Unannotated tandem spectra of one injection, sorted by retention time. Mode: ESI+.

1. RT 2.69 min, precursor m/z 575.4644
575.463	999
557.452	447
515.240	301
461.362	234
232.984	69
539.443	61
293.233	55
339.261	54
399.338	53
475.368	51
389.339	50
515.336	47
291.228	37
407.315	32
251.001	32
403.357	24
449.362	23
443.348	23

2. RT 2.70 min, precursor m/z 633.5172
633.518	999
59.062	105
353.199	70
355.219	36
195.036	32
573.287	27
355.197	18
353.185	18
371.212	15
615.412	14
299.260	13
373.220	11
241.079	6

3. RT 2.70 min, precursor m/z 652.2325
184.075	999
592.486	717
321.215	452
635.273	424
530.187	291
59.060	65

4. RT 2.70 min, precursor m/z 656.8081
639.308	999
637.304	476
583.246	410
640.313	217
581.240	165
656.806	102
527.189	98
582.239	79
638.310	74
584.252	67
654.332	58
526.181	56
525.171	35
337.023	24
393.087	22
394.091	21
338.031	21
525.195	17

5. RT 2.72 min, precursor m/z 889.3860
253.089	999
195.036	326
695.355	248
889.392	210
59.063	72
831.338	27
116.967	13

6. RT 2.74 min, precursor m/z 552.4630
534.477	999
184.074	703
432.244	647
535.453	600
517.429	590
511.205	586
455.127	553
358.367	491
499.388	463
534.384	360
481.370	341
283.236	262
534.415	240
517.405	236
459.011	222
195.045	217
104.106	212
116.967	168

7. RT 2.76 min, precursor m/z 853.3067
853.312	999
659.288	543
217.017	264
735.256	10
793.291	10
637.297	7
581.241	6

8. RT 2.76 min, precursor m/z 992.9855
637.308	999
695.361	673
581.244	138
654.338	121
654.323	74
637.365	70
695.318	62
659.283	51
638.293	50
59.062	35
696.355	35
654.372	10

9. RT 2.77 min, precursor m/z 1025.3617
389.065	999
371.055	783
195.035	634
831.344	45
329.011	32
736.424	24
116.971	23
659.312	18
660.289	13
389.299	10
387.833	10

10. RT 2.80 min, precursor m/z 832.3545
195.036	999
196.039	184
116.968	81
659.283	20
355.069	15
134.978	14
152.990	12
638.169	11
772.049	11
660.297	10
117.972	10

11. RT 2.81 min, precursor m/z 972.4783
637.297	999
637.319	556
972.474	358
654.327	270
581.255	217
659.298	156
910.355	136
335.219	132
581.213	108
638.307	91
760.426	50
336.131	49
335.140	49
237.083	42
335.119	29
197.060	13

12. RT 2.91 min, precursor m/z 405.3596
195.034	999
59.063	514
388.237	513
387.323	411
319.280	365
387.341	348
300.956	322
116.969	271
370.315	268
370.299	233
344.989	207
217.017	192
241.014	173
149.018	159
280.933	125
319.290	116
215.990	109
209.142	107

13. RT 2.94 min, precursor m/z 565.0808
371.054	999
195.036	290
329.007	155
565.082	112
353.047	57
268.952	54
310.997	49
116.969	33
252.969	21
505.280	15
184.853	14
134.978	13
380.897	13
159.016	11
369.892	10
253.089	10

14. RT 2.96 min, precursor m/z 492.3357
492.342	999
475.296	239
419.234	199
363.170	167
251.044	96
475.280	96
307.125	78
307.104	72
363.195	64
475.178	60
433.267	57
439.366	50
124.997	36
86.098	32
57.077	23
163.014	22
163.021	17
172.121	13

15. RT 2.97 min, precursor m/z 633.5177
633.521	999
59.063	212
353.191	80
616.156	47
195.032	39
439.123	39
377.102	18

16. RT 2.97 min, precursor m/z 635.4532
635.457	999
355.218	136
59.063	58
355.237	29
373.227	21
337.199	16
195.035	14
184.072	6

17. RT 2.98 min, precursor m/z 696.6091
636.453	999
696.609	770
100.115	250
658.437	229
355.204	164
356.217	150
355.233	131
636.404	125
581.533	120
59.062	105
636.507	88
636.481	86
679.515	78
635.455	75
309.269	52
309.287	52
636.370	25
59.068	19

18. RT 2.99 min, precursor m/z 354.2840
354.284	999
103.076	392
175.130	236
163.137	144
337.254	118
293.004	55
146.871	52
59.051	50
233.983	48
100.108	43
175.154	43
252.007	34
87.049	30
294.017	28
148.891	26
55.056	24
59.059	17
233.996	16

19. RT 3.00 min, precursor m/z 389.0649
195.036	999
116.968	305
371.054	251
389.065	76
134.978	52
152.988	24
329.004	13

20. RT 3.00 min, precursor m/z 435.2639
172.114	999
314.988	605
59.063	433
435.258	412
377.217	288
195.029	202
116.050	160
256.963	132
417.330	101
374.996	96
116.964	53
315.987	29
116.058	27

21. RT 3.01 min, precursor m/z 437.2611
256.965	999
437.258	969
59.063	469
377.065	334
316.978	268
172.115	173
316.994	156
314.990	156
195.031	131
316.882	117
174.107	112
402.334	94
420.278	77
214.951	69
322.261	67
274.978	62
377.139	55
149.023	46

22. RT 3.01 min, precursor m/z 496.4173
283.174	999
184.071	610
479.390	551
133.087	345
89.061	231
104.109	156
461.393	145
478.320	118
177.107	96
124.999	75
443.398	71
377.072	52
355.315	51
415.375	41
376.950	39
195.036	38
59.070	36
239.156	31

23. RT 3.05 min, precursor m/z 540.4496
540.446	999
505.423	447
327.205	357
523.430	264
251.203	188
469.404	165
487.402	103
133.086	86
177.113	68
237.190	63
195.033	62
445.414	61
89.058	53
451.401	39
207.173	38
505.460	38
387.315	38
391.340	35

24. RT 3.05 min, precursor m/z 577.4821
577.477	999
559.469	855
541.459	168
523.453	137
449.356	93
195.037	69
463.387	60
560.471	60
279.232	56
435.355	49
383.367	44
517.317	43
417.374	40
391.355	37
477.412	31
135.121	27
517.354	26
195.051	25

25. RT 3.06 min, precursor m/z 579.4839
579.484	999
561.482	359
543.480	138
561.505	60
525.473	53
519.387	48
195.037	39
59.066	36
481.361	20
407.360	19
133.104	18
561.387	17
525.504	16
281.250	16
497.416	16
249.241	15
405.378	14
385.232	14

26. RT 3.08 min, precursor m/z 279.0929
279.091	999
98.976	705
158.997	559
201.046	442
149.023	335
159.031	272
219.054	159
219.090	79
173.052	77
177.009	46
177.043	41
219.016	39
205.085	30
116.986	25
171.036	23
77.038	18
121.033	17
95.004	14

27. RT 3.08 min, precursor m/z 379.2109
214.953	999
149.028	519
280.096	376
256.971	343
217.022	331
318.976	267
275.015	248
196.949	210
212.901	187
256.999	137
202.053	122
258.960	120
258.934	103
257.965	103
149.048	78
71.085	72
196.939	60
195.038	60

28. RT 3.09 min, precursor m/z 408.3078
250.178	999
408.308	778
221.174	611
266.171	354
406.295	282
362.302	249
81.021	170
206.151	100
178.123	87
94.028	77
220.166	69
248.159	63
192.134	60
149.022	59
391.334	57
236.158	57
195.119	47
294.194	39

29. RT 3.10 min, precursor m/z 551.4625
533.461	999
551.462	692
431.247	476
515.441	371
59.065	226
267.241	54

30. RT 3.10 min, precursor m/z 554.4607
371.101	999
355.069	697
554.460	552
281.050	265
266.998	244
223.064	241
537.432	239
207.032	121
297.079	76
537.148	71
445.118	57
341.018	37
73.048	32
519.135	28
133.086	25
89.061	24
299.062	24
225.048	22

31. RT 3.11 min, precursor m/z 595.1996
560.474	999
578.485	394
595.202	199
559.463	141
59.062	113
577.486	92
559.487	86
279.237	81
541.455	77
392.366	72
542.445	66
524.450	58
542.465	55
514.464	45
280.236	43
401.193	40
537.345	38
135.115	36

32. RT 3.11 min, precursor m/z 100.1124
55.057	999
83.087	832
100.114	557
53.041	34
59.064	12
55.080	11
54.902	11
83.939	10

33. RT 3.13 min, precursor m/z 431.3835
237.084	999
195.036	666
431.381	335
116.968	186
244.194	81
134.978	54
228.193	41
177.025	22
152.988	21
59.065	19
173.132	17
97.101	17
193.156	12

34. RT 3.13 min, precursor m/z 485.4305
485.432	999
100.114	840
83.086	102
172.999	39
55.057	35
285.183	33
409.240	30

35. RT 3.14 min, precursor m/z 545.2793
435.169	999
229.003	417
183.043	194
379.104	138
527.455	71
326.154	56
165.039	40
361.108	39
427.005	28
381.007	27
355.047	19
379.125	17
337.914	13
267.138	11
98.985	10

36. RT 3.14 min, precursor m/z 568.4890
533.452	999
515.444	452
551.479	279
568.489	261
487.462	169
497.435	161
551.428	108
263.237	91
551.453	88
505.441	80
279.216	64
415.363	62
497.410	62
401.348	51
279.233	46
479.412	45
417.374	42
469.439	33

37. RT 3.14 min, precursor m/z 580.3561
195.035	999
580.361	123
116.968	105
134.983	33
563.453	27
152.991	19
140.116	13
562.479	12

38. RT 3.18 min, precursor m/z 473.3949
195.035	999
279.096	576
88.077	498
237.086	365
116.969	168
438.325	137
293.181	100
201.054	83
232.987	56
438.391	46
152.988	45
420.381	45
228.191	44
397.350	44
390.970	43
178.028	39
134.984	34
292.998	31

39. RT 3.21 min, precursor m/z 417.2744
417.273	999
400.256	110
195.035	66
399.328	54
259.068	52
236.983	36
232.969	34
381.285	33
313.008	30
400.342	27
371.341	26
296.198	23
296.992	21
217.016	20
208.956	19
59.062	16
372.223	13
357.211	13

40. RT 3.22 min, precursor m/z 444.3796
310.215	999
444.376	720
100.113	648
59.062	531
324.226	435
384.248	350
309.212	317
323.226	234
328.218	98
250.177	89
327.221	82
401.258	79
342.236	72
311.302	65
381.368	60
195.035	53
341.230	41
408.396	36

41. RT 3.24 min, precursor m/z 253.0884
195.037	999
116.968	666
59.063	398
253.089	141
134.979	50
88.938	33
114.953	27
152.989	19

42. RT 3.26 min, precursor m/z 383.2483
323.226	999
383.254	256
341.238	193
157.093	17
322.189	17
324.228	13
217.011	11
81.073	10

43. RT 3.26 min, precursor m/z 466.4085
449.384	999
431.268	556
406.239	526
466.408	454
431.363	393
406.222	329
324.222	256
449.339	246
323.226	151
431.253	134
431.288	134
253.246	103
243.029	101
370.320	99
342.247	72
449.182	66
239.145	60
449.199	55

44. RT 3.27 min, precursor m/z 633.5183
633.523	999
59.063	173
439.311	155
289.166	77
353.199	71
470.356	49
195.039	48
616.176	47
534.329	39
335.215	31
237.082	26
573.359	14
353.255	11

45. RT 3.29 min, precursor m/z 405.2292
405.229	999
323.220	249
370.303	88
195.045	73
116.972	64
345.243	61
345.213	55
345.203	49
345.189	36
345.223	36
109.100	27
95.090	26
134.973	15
59.066	15
57.071	10
133.100	8

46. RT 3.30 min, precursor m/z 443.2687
323.226	999
309.210	374
383.245	273
341.238	139
327.221	54
324.226	34
401.257	19
401.285	13
308.237	13

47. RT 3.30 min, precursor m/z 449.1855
367.280	999
449.185	810
389.265	269
243.017	241
389.246	227
104.994	166
315.235	105
147.020	88
417.167	79
417.142	71
165.034	57
117.008	57
431.362	49
395.126	47
83.050	43
367.314	40
147.027	36
393.113	35

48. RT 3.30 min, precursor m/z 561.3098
217.017	999
561.316	135
367.282	68
367.262	29
501.165	20
501.293	19
456.335	14
195.040	14

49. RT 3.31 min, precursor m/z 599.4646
599.459	999
219.173	271
220.177	263
221.181	123
539.234	47
582.384	46
564.503	16
481.230	16
546.503	16
528.480	14
597.505	12
581.449	10
526.311	9
315.001	9
195.035	8
281.255	7
195.095	7
597.549	7

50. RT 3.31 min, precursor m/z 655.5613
638.307	999
655.558	839
582.243	270
328.322	162
526.183	97
59.063	87
525.189	55
581.248	35
581.261	27
638.373	23
637.291	17
619.409	17
595.396	17

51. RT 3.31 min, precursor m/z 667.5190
667.515	999
323.225	462
607.492	349
309.208	209
383.247	67
341.234	57
327.228	31
625.502	19
473.334	16
341.258	16
88.075	15
581.272	8
546.232	8
382.265	6
327.208	6
323.269	6
321.237	6

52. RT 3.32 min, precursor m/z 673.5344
329.240	999
673.533	513
367.281	152
389.268	75
613.483	30
328.325	19
578.085	19
328.309	17
637.436	17
195.040	17
613.426	16
253.084	16
184.074	14
613.514	13
315.239	12
638.468	10
631.490	10

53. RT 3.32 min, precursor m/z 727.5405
667.515	999
443.266	221
309.210	151
607.495	140
323.226	127
727.541	93
383.249	68
668.515	23
341.235	19
685.523	19
327.216	17

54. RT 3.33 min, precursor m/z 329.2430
329.244	999
312.298	217
62.062	128
311.319	50
71.087	25
63.064	22
311.304	22
293.008	21
57.073	18
312.321	16
250.999	15
268.270	10
98.982	9
55.059	9
95.086	9
209.060	9

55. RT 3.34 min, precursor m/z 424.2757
323.226	999
341.237	203
383.240	147
237.152	103
239.150	76
364.257	69
383.270	55
407.301	42
149.024	32
407.337	32
401.257	31
407.318	20
359.237	20
222.126	16
383.290	15
191.122	14
322.199	14
177.106	14

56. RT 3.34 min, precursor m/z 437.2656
59.063	999
256.962	726
201.046	324
396.253	303
420.330	250
323.123	219
195.036	170
274.102	151
377.056	118
314.989	108
256.983	98

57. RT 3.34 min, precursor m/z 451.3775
451.373	999
59.063	137
389.261	110
195.036	53
390.971	30
151.075	19
331.226	18
195.045	14
434.206	11
257.116	8

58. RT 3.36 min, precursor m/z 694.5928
579.532	999
350.302	414
694.601	198
367.284	139
658.409	36
577.702	25
195.036	24
407.262	21

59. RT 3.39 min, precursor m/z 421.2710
421.273	999
169.026	958
256.998	260
338.967	208
113.001	190
262.987	142
256.968	130
275.017	125
300.989	89
198.958	78
214.955	73
254.247	68
195.034	58
180.976	53
326.048	52
389.265	50
361.030	49
214.989	44

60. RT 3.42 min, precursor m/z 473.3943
473.389	999
195.037	809
88.078	581
279.095	524
237.078	187
413.250	162
116.967	123
237.096	93
413.274	62
353.248	52
456.267	49
353.212	43
352.944	43
279.151	38
455.317	32
134.977	26
201.051	22
181.152	20

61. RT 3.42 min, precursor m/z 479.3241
479.325	999
59.063	478
314.993	98
195.039	96
172.116	75
91.056	63
116.970	52
274.048	49
240.082	48
358.950	47
314.981	44
274.060	39
174.110	31
239.001	29
196.036	26
272.058	23
461.384	20
154.981	16

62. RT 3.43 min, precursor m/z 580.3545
195.035	999
580.347	121
116.969	102
562.487	84
100.113	55
545.463	49
544.500	46
152.996	33
389.346	19
520.224	16
509.449	16
414.981	14
184.076	13
134.978	12
527.452	11
527.471	11

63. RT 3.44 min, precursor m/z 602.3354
602.336	999
217.021	454
221.178	427
482.218	391
408.312	332
542.207	287
260.011	243
543.266	191
408.295	180
438.257	172
549.532	144
484.017	135
259.019	132
348.995	77
81.018	74
217.038	60
258.020	55
567.338	49

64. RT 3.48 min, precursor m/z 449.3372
449.339	999
59.063	861
195.034	183
116.970	139
431.388	136
389.247	129
414.347	107
196.041	88
430.998	87
346.923	78
280.959	70
255.172	67
179.044	67
222.882	63
389.164	62
232.984	48
195.054	44
431.025	43

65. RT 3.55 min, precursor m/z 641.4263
219.173	999
371.052	141
195.036	132
389.063	123
361.238	68
624.507	59
583.404	57
458.399	50
582.418	50
581.362	50
582.357	46
624.389	44
565.078	42
203.151	41
253.085	40
361.217	32
581.268	28
59.064	24

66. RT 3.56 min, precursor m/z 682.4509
665.459	999
353.205	270
609.379	266
553.343	247
637.345	207
497.272	143
608.371	127
637.321	97
521.505	94
59.063	93
389.060	81
369.359	79
583.418	74
553.284	72
100.124	62
488.352	57
664.440	53
597.376	50

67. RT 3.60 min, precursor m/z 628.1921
371.101	999
355.071	914
628.188	584
223.063	268
445.116	224
266.999	199
341.017	188
281.053	187
429.091	146
415.254	111
611.171	89
611.463	75
593.153	70
297.075	63
299.063	60
207.029	57
429.116	44
241.078	43

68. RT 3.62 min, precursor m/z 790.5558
790.550	999
772.543	177
184.074	144
773.555	9
730.382	8
650.463	6
596.413	6
730.312	5
770.066	5

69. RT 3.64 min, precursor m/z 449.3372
449.336	999
59.063	863
279.234	130
153.125	70
195.033	65
116.969	56
243.022	45
238.947	38
432.318	37
255.011	34
389.232	33
414.303	32
244.833	28
388.965	26
388.990	26
255.183	25
330.934	24
301.001	23

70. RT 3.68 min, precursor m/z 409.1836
172.115	999
204.087	306
409.183	187
116.053	168
149.025	51
57.072	40
150.028	34
59.994	27
100.112	26
392.291	22
391.350	18
128.144	14
55.056	14
349.235	13
89.047	11
392.269	10

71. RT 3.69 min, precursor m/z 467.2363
172.116	999
409.182	738
467.238	736
59.062	336
116.054	150
204.086	103
406.986	54
195.033	52
257.036	52
448.907	45
348.242	40
215.026	39
432.390	33
418.667	33
305.911	28
362.969	20
297.008	18
57.072	12

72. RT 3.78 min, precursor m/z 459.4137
59.064	999
371.178	477
324.228	446
338.963	367
325.231	347
399.276	330
340.326	203
339.343	203
403.029	166
198.122	116
398.980	110
292.234	94
95.091	80
204.115	79
195.042	77
347.125	51

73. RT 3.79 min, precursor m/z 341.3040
341.302	999
152.063	816
171.049	537
227.174	412
323.073	328
248.992	288
59.063	280
160.998	231
247.052	215
222.896	204
175.025	181
249.812	144
222.792	136
91.058	87
71.091	77
265.074	74
259.063	73
249.256	72

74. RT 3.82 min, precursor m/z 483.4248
483.428	999
59.063	218
283.174	114
284.174	86
195.036	69
474.853	50
365.130	38
329.308	36
448.383	35
423.178	31
423.280	31
214.992	29
252.913	24
89.063	22
474.868	22
466.376	21
133.087	21
177.108	13

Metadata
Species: Homo sapiens
Clinical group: bipolar disorder (type I)
Material: fasted plasma
Method: positive mode QTOF
Study: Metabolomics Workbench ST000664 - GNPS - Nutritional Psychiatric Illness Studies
